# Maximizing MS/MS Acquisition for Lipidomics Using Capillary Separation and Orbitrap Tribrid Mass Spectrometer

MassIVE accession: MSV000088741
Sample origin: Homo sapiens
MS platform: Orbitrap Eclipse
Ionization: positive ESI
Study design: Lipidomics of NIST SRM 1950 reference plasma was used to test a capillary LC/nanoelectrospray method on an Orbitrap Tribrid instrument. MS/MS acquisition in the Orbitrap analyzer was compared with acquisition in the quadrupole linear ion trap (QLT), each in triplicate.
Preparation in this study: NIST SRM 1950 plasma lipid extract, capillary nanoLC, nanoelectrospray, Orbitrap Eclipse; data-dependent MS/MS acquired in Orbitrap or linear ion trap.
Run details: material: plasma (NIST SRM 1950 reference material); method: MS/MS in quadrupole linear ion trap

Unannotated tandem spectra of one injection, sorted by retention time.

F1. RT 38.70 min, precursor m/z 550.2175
MAJOR (over 40%): 384.7510, 468.8831. MODERATE (10 to 40%): 356.7240, 427.0660, 510.8720. MINOR (up to 10%): 220.9940, 222.0291, 239.0721, 240.1051, 372.1300.

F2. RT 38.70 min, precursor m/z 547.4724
MAJOR (over 40%): 67.0110, 69.0000, 81.0490, 83.1061, 97.0751, 109.0780, 111.1320, 121.0940, 135.0760, 237.2630.

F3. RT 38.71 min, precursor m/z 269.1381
MAJOR (over 40%): 54.9730, 57.0310, 99.0610. MODERATE (10 to 40%): 70.9870, 80.9841, 82.9670, 85.1120, 122.9871, 157.9730, 252.0191.

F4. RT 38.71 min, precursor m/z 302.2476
MAJOR (over 40%): 99.0090. MODERATE (10 to 40%): 212.9681. MINOR (up to 10%): 54.9240, 56.9800, 81.0181, 102.0620, 140.9980, 162.9650, 202.1021, 284.1241.

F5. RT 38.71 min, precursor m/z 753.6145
MAJOR (over 40%): 184.0661. MODERATE (10 to 40%): 184.9810. MINOR (up to 10%): 86.0760, 87.0940, 125.0220, 186.0860, 570.6561.

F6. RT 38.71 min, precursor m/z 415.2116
MAJOR (over 40%): 119.1560, 120.0090. MINOR (up to 10%): 73.0310, 74.0250, 91.0070, 102.0390, 128.9990, 202.0330, 344.8541, 345.8740.

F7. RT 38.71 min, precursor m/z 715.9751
MAJOR (over 40%): 356.7300, 384.7100, 426.7570, 468.8400, 510.9580, 578.9740. MODERATE (10 to 40%): 441.8210, 514.8121, 542.8940, 605.9910.

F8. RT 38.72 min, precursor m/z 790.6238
MAJOR (over 40%): 184.0511. MODERATE (10 to 40%): 185.0150, 186.0820. MINOR (up to 10%): 86.1190, 104.0260, 125.0050, 147.0630, 492.4101, 607.3320, 731.4991.

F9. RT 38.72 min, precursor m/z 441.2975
MAJOR (over 40%): 99.0350. MODERATE (10 to 40%): 352.0710. MINOR (up to 10%): 56.9631, 71.0170, 97.1090, 109.0210, 111.0340, 159.0190, 341.3530, 381.3840.

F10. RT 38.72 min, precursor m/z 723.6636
MAJOR (over 40%): 146.9391, 369.3510, 599.5520. MODERATE (10 to 40%): 135.0260, 149.1290, 161.1820, 201.1541, 367.3380, 540.5230, 577.4471.

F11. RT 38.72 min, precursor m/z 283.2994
MAJOR (over 40%): 142.0150. MODERATE (10 to 40%): 54.9271, 88.1161. MINOR (up to 10%): 57.0070.

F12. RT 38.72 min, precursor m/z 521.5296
MAJOR (over 40%): 69.0471, 71.0190, 81.0831, 83.0801, 95.0480, 97.1020, 109.0000, 121.1021, 123.1130, 184.0140.
